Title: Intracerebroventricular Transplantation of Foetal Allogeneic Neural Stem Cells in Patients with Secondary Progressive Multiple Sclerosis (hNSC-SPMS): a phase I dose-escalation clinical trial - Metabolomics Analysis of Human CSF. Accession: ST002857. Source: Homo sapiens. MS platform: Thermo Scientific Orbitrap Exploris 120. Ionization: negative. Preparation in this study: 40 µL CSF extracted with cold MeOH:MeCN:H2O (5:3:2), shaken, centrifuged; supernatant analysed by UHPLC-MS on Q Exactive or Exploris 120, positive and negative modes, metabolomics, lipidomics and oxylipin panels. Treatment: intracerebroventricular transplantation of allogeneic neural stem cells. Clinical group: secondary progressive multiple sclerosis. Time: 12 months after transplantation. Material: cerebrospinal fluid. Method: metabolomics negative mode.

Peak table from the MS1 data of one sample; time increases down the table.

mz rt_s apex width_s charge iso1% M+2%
355.018 112 1.0e5 6 - - -
375.275 112 9.4e4 10 - - -
343.140 112 7.5e4 2 - - -
136.863 112 7.3e4 3 - - -
162.020 112 7.1e4 1 - - -
357.155 112 7.1e4 2 - - -
447.134 112 1.3e6 1 1 21 -
221.067 112 8.4e5 6 1 8 -
286.083 112 6.0e5 6 - - -
103.040 112 3.5e5 12 - - -
201.150 112 3.4e5 2 - - -
300.044 112 2.9e5 4 - - -
199.134 112 2.5e5 5 - - -
160.936 112 2.2e5 15 - - -
267.073 112 2.0e5 6 - - -
507.122 112 1.9e5 14 - - -
91.022 112 1.6e5 8 - - -
279.048 112 1.1e5 6 - - -
381.047 112 9.4e4 4 - - -
153.056 112 9.3e4 1 - - -
340.002 112 8.0e4 5 - - -
257.103 112 7.1e4 4 - - -
381.102 112 6.7e4 5 - - -
443.141 113 5.5e5 6 - - -
149.010 113 3.3e5 1 - - -
302.073 113 3.3e5 5 - - -
257.176 113 9.0e4 2 - - -
223.020 113 9.0e4 5 - - -
291.145 113 8.2e4 3 - - -
283.119 113 7.9e4 2 - - -
329.109 113 6.9e4 5 - - -
276.054 113 3.5e5 6 - - -
324.179 113 1.6e5 1 - - -
482.261 113 1.6e5 1 - - -
355.029 113 1.1e5 3 - - -
82.954 113 7.9e4 9 - - -
264.158 113 7.3e4 1 - - -
129.092 113 6.5e5 2 - - -
121.030 113 3.5e5 4 - - -
194.906 113 2.5e5 7 - - -
351.250 113 2.3e5 2 - - -
310.164 113 2.2e5 1 - - -
237.117 113 1.6e5 1 - - -
141.092 113 1.2e5 1 - - -
327.164 113 1.1e5 1 - - -
261.985 113 7.5e4 10 - - -
225.008 114 6.7e5 2 - - -
297.075 114 5.0e5 1 - - -
262.098 114 3.0e5 1 - - -
263.129 114 2.4e5 2 - - -
587.307 114 1.8e5 2 - - -
278.051 114 1.5e5 6 - - -
337.235 114 1.2e5 2 - - -
315.145 114 6.8e4 5 - - -
300.098 114 7.3e5 6 - - -
225.150 114 3.4e5 1 - - -
253.145 114 3.0e5 2 - - -
444.141 114 1.2e5 7 - - -
209.155 114 7.5e4 1 - - -
366.221 114 7.0e4 3 - - -
339.003 114 4.4e5 6 - - -
320.190 114 4.1e5 1 1 19 -
114.934 114 3.2e5 17 - - -
243.160 114 2.6e5 2 - - -
462.116 114 2.3e5 19 - - -
118.927 114 2.2e5 12 - - -
445.138 114 1.1e5 4 - - -
118.030 114 1.1e5 1 - - -
222.067 114 9.4e4 5 - - -
387.202 114 7.6e4 2 - - -
207.106 114 1.0e6 4 - - -
136.017 114 1.9e5 1 - - -
92.928 114 1.1e5 7 - - -
233.046 114 1.0e5 2 - - -
295.137 114 8.7e4 1 - - -
341.179 114 8.4e4 3 - - -
275.114 114 7.0e4 4 - - -
102.957 115 1.9e5 16 - - -
182.989 115 4.1e5 2 - - -
136.863 115 1.6e5 3 - - -
155.071 115 8.6e4 5 - - -
263.132 115 7.1e4 1 - - -
135.045 115 2.9e5 3 - - -
116.972 115 1.4e5 8 - - -
338.060 115 1.3e5 6 - - -
283.137 115 1.2e5 1 - - -
305.161 115 8.6e4 1 - - -
142.975 115 7.9e4 12 - - -
279.013 115 1.0e6 1 - - -
301.006 115 8.6e5 1 - - -
301.060 115 8.0e5 1 - - -
226.025 115 6.1e5 1 - - -
278.015 115 3.2e5 1 - - -
288.044 115 2.9e5 1 - - -
375.025 115 1.9e5 2 - - -
280.012 115 1.6e5 2 - - -
357.014 115 1.0e5 2 - - -
317.197 115 8.6e4 1 - - -
167.020 116 1.5e5 3 - - -
119.947 116 1.3e5 4 - - -
